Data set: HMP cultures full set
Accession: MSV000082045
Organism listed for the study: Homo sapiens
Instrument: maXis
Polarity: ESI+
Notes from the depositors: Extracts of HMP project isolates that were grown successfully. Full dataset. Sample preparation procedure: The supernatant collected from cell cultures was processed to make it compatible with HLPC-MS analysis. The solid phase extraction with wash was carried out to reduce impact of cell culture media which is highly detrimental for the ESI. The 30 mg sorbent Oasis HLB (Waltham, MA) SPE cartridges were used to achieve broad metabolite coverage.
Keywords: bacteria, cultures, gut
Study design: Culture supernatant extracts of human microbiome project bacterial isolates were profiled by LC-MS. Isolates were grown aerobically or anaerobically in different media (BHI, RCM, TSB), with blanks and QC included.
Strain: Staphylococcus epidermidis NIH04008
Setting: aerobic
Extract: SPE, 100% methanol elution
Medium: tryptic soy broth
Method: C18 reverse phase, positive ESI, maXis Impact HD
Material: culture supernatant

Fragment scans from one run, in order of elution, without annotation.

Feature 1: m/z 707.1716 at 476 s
# M/Z|RA
707.1710|1000
223.0580|119
431.0962|117
225.0439|93
285.0109|90
564.4728|90
287.0111|86
178.8971|83
317.9863|83
282.8196|71

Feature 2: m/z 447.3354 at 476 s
# M/Z|RA
84.0736|1000
301.1152|871
299.2593|622
369.3357|558
95.0776|445
109.0955|271
85.0985|247
123.1129|212
129.0960|209
81.0605|196

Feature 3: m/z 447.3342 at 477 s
# M/Z|RA
301.1153|1000
299.2572|452
84.0734|403
123.1118|238
95.0793|234
81.0614|204
111.1110|151
369.3383|147
85.0939|141
83.0784|137

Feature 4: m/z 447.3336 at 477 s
# M/Z|RA
301.1158|1000
299.2595|513
84.0738|333
369.3381|204
109.0958|174
95.0793|164
283.1023|161
85.0938|156
83.0767|150
97.0960|147

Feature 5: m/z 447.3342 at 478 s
# M/Z|RA
301.1172|1000
84.0733|438
299.2564|361
95.0792|211
129.0979|180
369.3344|171
85.0951|150
81.0624|148
137.1293|145
109.0940|140

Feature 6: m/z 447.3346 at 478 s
# M/Z|RA
301.1164|1000
299.2566|657
84.0734|623
95.0793|303
369.3434|254
109.0949|215
129.0965|208
83.0783|189
85.0952|152
283.1083|151

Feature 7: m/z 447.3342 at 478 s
# M/Z|RA
301.1161|1000
84.0735|430
299.2579|326
369.3372|258
95.0779|207
109.0951|170
123.1125|114
111.1119|102
85.0946|96
302.1206|90

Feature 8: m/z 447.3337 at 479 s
# M/Z|RA
301.1160|1000
84.0729|711
299.2588|458
85.0925|157
369.3382|134
81.0637|133
83.0775|132
109.0940|128
284.0900|128
97.0960|110

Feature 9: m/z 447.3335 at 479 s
# M/Z|RA
301.1156|1000
84.0731|312
95.0788|312
299.2561|282
85.0939|198
81.0634|154
300.2575|146
129.0946|145
109.0948|111
302.1129|103

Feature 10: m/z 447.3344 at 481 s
# M/Z|RA
301.1179|1000
84.0737|875
299.2562|412
83.0779|329
85.0946|311
369.3363|304
111.1105|221
81.0618|201
95.0810|195
129.0990|167

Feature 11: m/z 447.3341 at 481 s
# M/Z|RA
301.1166|1000
84.0738|391
95.0790|335
299.2568|325
284.0910|158
97.0963|143
369.3362|132
85.0928|129
81.0610|120
109.0959|120

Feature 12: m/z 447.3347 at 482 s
# M/Z|RA
301.1146|1000
299.2588|472
84.0726|347
369.3331|292
129.0980|233
95.0758|223
97.0966|161
85.0967|143
123.1104|111
225.2198|96

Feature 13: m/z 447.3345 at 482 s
# M/Z|RA
301.1172|1000
84.0732|630
299.2637|472
129.0966|418
123.1149|350
369.3392|309
97.0953|307
95.0791|264
85.0919|253
283.1086|246

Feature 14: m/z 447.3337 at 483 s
# M/Z|RA
301.1150|1000
84.0724|492
299.2575|351
369.3390|278
111.1084|209
95.0795|201
83.0749|175
123.1104|134
300.2578|112
302.1299|107

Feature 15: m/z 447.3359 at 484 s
# M/Z|RA
301.1143|1000
84.0752|556
299.2588|523
109.0972|386
369.3342|265
85.0951|236
81.0599|178
95.0811|150
151.1443|146
123.1095|131

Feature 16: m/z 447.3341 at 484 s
# M/Z|RA
301.1180|1000
84.0726|345
299.2578|308
95.0780|248
85.0938|203
81.0588|187
369.3366|185
302.1200|175
129.0967|172
137.1281|167

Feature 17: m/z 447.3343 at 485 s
# M/Z|RA
301.1162|1000
84.0735|687
299.2589|275
129.0977|245
369.3368|172
284.0874|164
186.1023|160
95.0783|155
111.1103|153
83.0779|149

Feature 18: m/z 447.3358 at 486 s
# M/Z|RA
301.1147|1000
84.0728|514
299.2576|282
95.0803|242
369.3346|198
283.1043|195
284.0878|149
81.0630|137
83.0793|126
300.2633|109

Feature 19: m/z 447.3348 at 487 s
# M/Z|RA
301.1208|1000
84.0732|826
299.2581|584
95.0794|550
369.3382|439
81.0609|302
109.0954|262
85.0932|256
283.1093|256
97.0916|219

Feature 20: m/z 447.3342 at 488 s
# M/Z|RA
301.1151|1000
299.2581|647
84.0728|421
129.0983|305
109.0954|278
81.0638|248
369.3364|234
83.0765|225
85.0952|211
111.1124|171

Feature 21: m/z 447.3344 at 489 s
# M/Z|RA
84.0736|1000
301.1169|947
299.2599|694
95.0769|480
111.1130|399
283.1065|295
85.0948|287
83.0773|244
81.0627|219
97.0940|205

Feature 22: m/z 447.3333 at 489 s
# M/Z|RA
301.1146|1000
84.0751|384
109.0948|223
97.0943|211
299.2578|202
369.3329|150
283.1044|146
284.0876|146
95.0823|143
111.1103|139

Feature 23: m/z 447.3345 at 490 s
# M/Z|RA
301.1166|1000
84.0746|878
299.2574|473
369.3461|343
95.0782|321
129.0989|306
81.0624|266
137.1264|150
155.0058|148
111.1128|141

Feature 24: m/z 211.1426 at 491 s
# M/Z|RA
211.1410|1000
86.0896|117
138.1239|111
183.1481|108
114.0812|105
166.0637|98
156.1333|55
97.0580|52
196.9015|49

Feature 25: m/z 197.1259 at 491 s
# M/Z|RA
197.1260|1000
83.0415|108
99.0872|104
77.0304|100
152.1087|100
169.1280|100
98.0554|93
84.0365|61
124.0244|50

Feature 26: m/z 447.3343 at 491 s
# M/Z|RA
301.1148|1000
84.0732|727
369.3329|408
95.0793|374
97.0917|273
85.0758|168
129.0949|163
302.1198|160
207.2079|148
83.0760|145

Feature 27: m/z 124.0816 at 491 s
# M/Z|RA
124.0817|1000
106.0684|87

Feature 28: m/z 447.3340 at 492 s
# M/Z|RA
301.1180|1000
84.0727|529
369.3328|250
95.0815|246
299.2536|242
101.1004|171
302.1210|157
111.1108|143
109.0962|134
97.0938|126

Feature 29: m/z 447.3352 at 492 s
# M/Z|RA
301.1117|1000
84.0742|636
299.2581|574
81.0611|344
369.3379|294
129.0967|238
300.2612|235
97.0949|227
85.0943|224
95.0797|216

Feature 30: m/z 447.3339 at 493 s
# M/Z|RA
301.1149|1000
84.0730|852
299.2580|328
369.3329|259
81.0602|241
284.0897|190
129.1004|185
83.0767|159
123.1133|156
283.1036|156

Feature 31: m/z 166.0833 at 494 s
# M/Z|RA
120.0748|1000
166.0809|795
119.0833|103
124.0852|96
148.0832|96
109.1025|73
122.0813|53
149.0222|46

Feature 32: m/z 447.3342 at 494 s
# M/Z|RA
301.1172|1000
84.0727|808
299.2589|373
123.1129|338
129.0985|235
207.2117|205
111.1149|153
266.0765|141
151.1456|135
375.1466|135

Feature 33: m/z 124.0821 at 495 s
# M/Z|RA
124.0825|1000
105.0623|78

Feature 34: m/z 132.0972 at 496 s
# M/Z|RA
86.0880|1000
132.0983|333
97.0020|133
87.0904|76

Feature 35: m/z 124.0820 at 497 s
# M/Z|RA
124.0824|1000
99.9992|95
106.0667|81
122.1206|70
100.9406|39

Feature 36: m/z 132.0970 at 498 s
# M/Z|RA
86.0890|1000
115.9645|104
132.0948|86
106.0083|83
111.0147|60

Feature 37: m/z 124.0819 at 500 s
# M/Z|RA
124.0806|1000
83.0548|148
106.0679|92

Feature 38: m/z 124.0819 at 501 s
# M/Z|RA
124.0817|1000
106.0650|106
83.0506|62
95.0748|55
84.0734|43

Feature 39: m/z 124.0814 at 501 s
# M/Z|RA
124.0826|1000
106.0685|164
83.0524|45
79.0449|43

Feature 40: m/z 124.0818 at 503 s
# M/Z|RA
124.0803|1000
106.0690|112

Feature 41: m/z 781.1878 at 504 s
# M/Z|RA
781.1885|1000
371.1025|119
299.0624|100
285.0089|63
372.0995|52
445.1244|48
225.0376|47
300.0615|46
297.0791|46
361.0182|38

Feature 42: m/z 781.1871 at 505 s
# M/Z|RA
781.1873|1000
371.1012|78
300.0670|74
372.1010|59
285.0088|58
373.1003|57
356.0640|56
223.0575|48
447.1138|48
355.0692|47

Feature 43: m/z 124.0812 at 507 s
# M/Z|RA
124.0825|1000
83.0535|108

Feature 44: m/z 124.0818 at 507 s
# M/Z|RA
124.0823|1000
106.0641|125
83.0550|122
105.0644|70

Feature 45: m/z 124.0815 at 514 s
# M/Z|RA
124.0815|1000
106.0686|104
84.0577|41
106.0474|39

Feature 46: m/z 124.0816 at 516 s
# M/Z|RA
124.0816|1000
106.0681|247
83.0507|96
84.0354|46
96.0502|42
82.9270|29
108.0521|25

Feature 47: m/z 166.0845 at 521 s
# M/Z|RA
120.0757|1000
166.0822|294
124.0814|158
139.0810|119
83.0534|79
107.9647|79
107.0400|76
123.0270|73
103.0450|69
121.0759|69

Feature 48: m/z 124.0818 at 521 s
# M/Z|RA
124.0815|1000
83.0534|144
106.0706|42
107.0509|42

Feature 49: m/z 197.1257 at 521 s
# M/Z|RA
197.1265|1000
154.0686|152
120.0739|148
98.0530|122
126.0731|118
86.0526|101
93.0654|101
125.1177|80
142.1374|76
170.1291|46

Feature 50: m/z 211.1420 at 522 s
# M/Z|RA
211.1418|1000
86.0879|203
98.0553|104
183.1422|85
197.1555|79
170.1848|75
114.0851|50
135.1108|44
126.0453|42
155.0769|42

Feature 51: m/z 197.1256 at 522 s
# M/Z|RA
197.1246|1000
155.0686|113
181.1623|113
141.1398|105
98.0511|95
169.1305|76
181.0629|69
123.0746|55
171.1625|51

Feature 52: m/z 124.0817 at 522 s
# M/Z|RA
124.0820|1000
106.0647|63
83.0544|54
122.1007|52

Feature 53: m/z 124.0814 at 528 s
# M/Z|RA
124.0803|1000
80.0431|79
111.9211|59
116.9690|59
106.0686|52
112.0323|49

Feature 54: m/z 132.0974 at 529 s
# M/Z|RA
86.0902|1000
132.0982|176
87.0907|164
106.0085|81
111.0094|76
121.0179|72
120.0229|67
103.0138|46
97.0051|37
97.0993|35

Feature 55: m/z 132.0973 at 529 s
# M/Z|RA
86.0887|1000
132.0975|383
97.0029|100
97.0718|68
114.0125|62
118.9559|57
126.9600|57

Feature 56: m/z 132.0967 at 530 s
# M/Z|RA
86.0897|1000
132.0961|328
110.0105|129
111.0144|73
117.9552|64

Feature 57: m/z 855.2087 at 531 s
# M/Z|RA
855.2068|1000
371.1045|275
372.1029|220
225.0410|170
299.0585|163
355.0707|153
373.1023|151
301.0641|146
445.1188|129
447.1242|119

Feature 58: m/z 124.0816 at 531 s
# M/Z|RA
124.0823|1000
105.0632|82
107.0972|43

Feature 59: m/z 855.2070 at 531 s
# M/Z|RA
855.2054|1000
371.1024|225
285.0089|160
355.0673|160
372.1035|144
373.0950|133
299.0598|87
286.0070|83
356.0727|81
225.0412|79

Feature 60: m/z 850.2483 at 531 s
# M/Z|RA
371.1010|1000
225.0421|819
359.0340|541
285.0120|505
355.0661|379
299.0602|374
445.1210|364
372.1011|338
223.0650|293
297.0815|260

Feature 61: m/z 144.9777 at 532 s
# M/Z|RA
121.9609|1000
144.9786|233
123.9591|147
131.9588|92
118.0606|40
120.0206|39
133.9506|31

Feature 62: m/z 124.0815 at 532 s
# M/Z|RA
124.0814|1000
84.0384|40
83.0531|33
106.0682|33

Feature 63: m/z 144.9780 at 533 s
# M/Z|RA
121.9608|1000
144.9771|245
123.9612|151
118.0680|80
131.9557|69
104.9644|48

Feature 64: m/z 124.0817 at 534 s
# M/Z|RA
124.0818|1000
83.0486|41
106.0642|41
110.9386|41

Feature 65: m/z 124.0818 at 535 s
# M/Z|RA
124.0820|1000
106.0680|107

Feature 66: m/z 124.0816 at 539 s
# M/Z|RA
124.0817|1000
83.0523|26
79.0443|20
106.0682|20

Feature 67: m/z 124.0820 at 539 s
# M/Z|RA
124.0815|1000
81.0336|43
105.0617|42
83.0528|30

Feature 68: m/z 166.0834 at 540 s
# M/Z|RA
120.0763|1000
124.0803|253
166.0809|188
102.0455|134
80.9391|88

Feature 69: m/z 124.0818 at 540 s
# M/Z|RA
124.0820|1000
106.0630|58
109.0492|43

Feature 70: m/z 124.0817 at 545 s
# M/Z|RA
124.0824|1000
106.0703|107
84.0378|51

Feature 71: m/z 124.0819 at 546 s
# M/Z|RA
124.0818|1000
106.0674|73
83.0517|43
96.0510|38
100.9410|37
107.0761|33

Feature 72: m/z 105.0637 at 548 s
# M/Z|RA
105.0637|1000
81.0262|112
103.0454|68
79.0495|44

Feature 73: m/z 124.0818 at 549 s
# M/Z|RA
124.0813|1000
106.0698|39
83.0521|36
115.9609|16
108.0390|10

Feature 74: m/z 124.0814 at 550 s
# M/Z|RA
124.0805|1000
83.0516|43
104.0492|30

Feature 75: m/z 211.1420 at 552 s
# M/Z|RA
211.1415|1000
86.0875|117
114.0840|78
152.1029|73
98.0526|70
109.0699|70
121.0955|60
80.9455|50
128.9709|44
170.1879|37

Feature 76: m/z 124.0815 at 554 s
# M/Z|RA
124.0821|1000
106.0690|80
83.0606|67
95.0509|45

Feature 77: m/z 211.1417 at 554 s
# M/Z|RA
211.1426|1000
98.0503|120
86.0907|105
136.1177|95
114.0838|85
84.0361|71
109.0914|67
119.0559|47
164.0656|41
135.1143|39

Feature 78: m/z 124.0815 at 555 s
# M/Z|RA
124.0808|1000
83.0508|98
106.0663|29

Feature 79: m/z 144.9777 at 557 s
# M/Z|RA
121.9596|1000
123.9565|231
144.9792|191
131.9584|52
122.9626|45

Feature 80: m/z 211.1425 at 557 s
# M/Z|RA
211.1401|1000
183.1464|126
98.0540|123
123.0770|98
135.1142|98
128.0785|89
119.0812|87
154.0746|75
108.0824|70
170.1845|67

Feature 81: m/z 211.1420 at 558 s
# M/Z|RA
211.1429|1000
138.1228|107
86.0887|100
151.1439|81
98.0543|78
137.0831|66
185.1013|66
168.1355|59
169.1391|59
140.1419|51

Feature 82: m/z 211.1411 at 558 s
# M/Z|RA
211.1427|1000
114.0858|177
86.0911|113
110.0527|102
168.1768|92
183.1438|75
192.0296|61
194.1135|58

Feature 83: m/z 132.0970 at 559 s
# M/Z|RA
86.0881|1000
132.0978|427
106.0074|79
90.9693|73
121.0242|65
116.0535|56

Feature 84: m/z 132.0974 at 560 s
# M/Z|RA
86.0877|1000
132.0974|678
87.0935|101
97.0036|101
117.0677|79
81.0380|54

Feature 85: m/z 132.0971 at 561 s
# M/Z|RA
86.0909|1000
132.0981|321
97.0027|215
109.0107|83

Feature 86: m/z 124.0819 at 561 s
# M/Z|RA
124.0823|1000
106.0653|105
105.0636|42
116.9650|37
77.0319|35
112.0343|34

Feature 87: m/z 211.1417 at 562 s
# M/Z|RA
211.1454|1000
86.0854|162
120.0686|119
112.0697|104
123.1112|91
129.0426|88
194.1179|85
98.0488|82
168.1716|79
183.1656|79

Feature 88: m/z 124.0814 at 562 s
# M/Z|RA
124.0814|1000
83.0559|82
106.0593|78
97.0614|51
107.0708|49
107.0550|47
108.0381|33

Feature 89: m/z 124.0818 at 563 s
# M/Z|RA
124.0818|1000
106.0678|155
83.0542|53

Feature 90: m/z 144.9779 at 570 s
# M/Z|RA
121.9604|1000
123.9578|220
144.9767|129
131.9607|81
133.9531|48
103.9479|36

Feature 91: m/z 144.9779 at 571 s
# M/Z|RA
121.9605|1000
123.9575|190
144.9773|172
131.9555|139
135.9873|38

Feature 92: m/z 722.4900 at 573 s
# M/Z|RA
685.4370|1000
663.4542|730
495.2678|409
686.4437|333
439.2021|313
664.4587|300
327.0768|191
496.2701|181
607.3921|167
383.1383|152

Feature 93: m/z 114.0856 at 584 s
# M/Z|RA
114.0860|1000
98.9941|116
96.0703|76

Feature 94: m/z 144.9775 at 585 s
# M/Z|RA
121.9605|1000
144.9786|247
123.9588|221
131.9573|90

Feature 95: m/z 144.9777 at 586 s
# M/Z|RA
121.9606|1000
144.9777|159
131.9561|108
123.9578|98

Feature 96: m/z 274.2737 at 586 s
# M/Z|RA
229.0374|1000
185.1015|844
256.2625|844
232.1311|719
85.0939|656

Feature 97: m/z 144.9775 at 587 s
# M/Z|RA
121.9610|1000
123.9592|191
144.9786|170
131.9591|109

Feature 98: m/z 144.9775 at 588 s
# M/Z|RA
121.9606|1000
144.9782|168
123.9603|118
131.9569|40

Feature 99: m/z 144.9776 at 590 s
# M/Z|RA
121.9608|1000
131.9560|152
144.9790|149
123.9595|106

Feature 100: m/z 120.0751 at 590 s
# M/Z|RA
120.0751|1000
105.0631|288
79.0472|227
96.9382|79
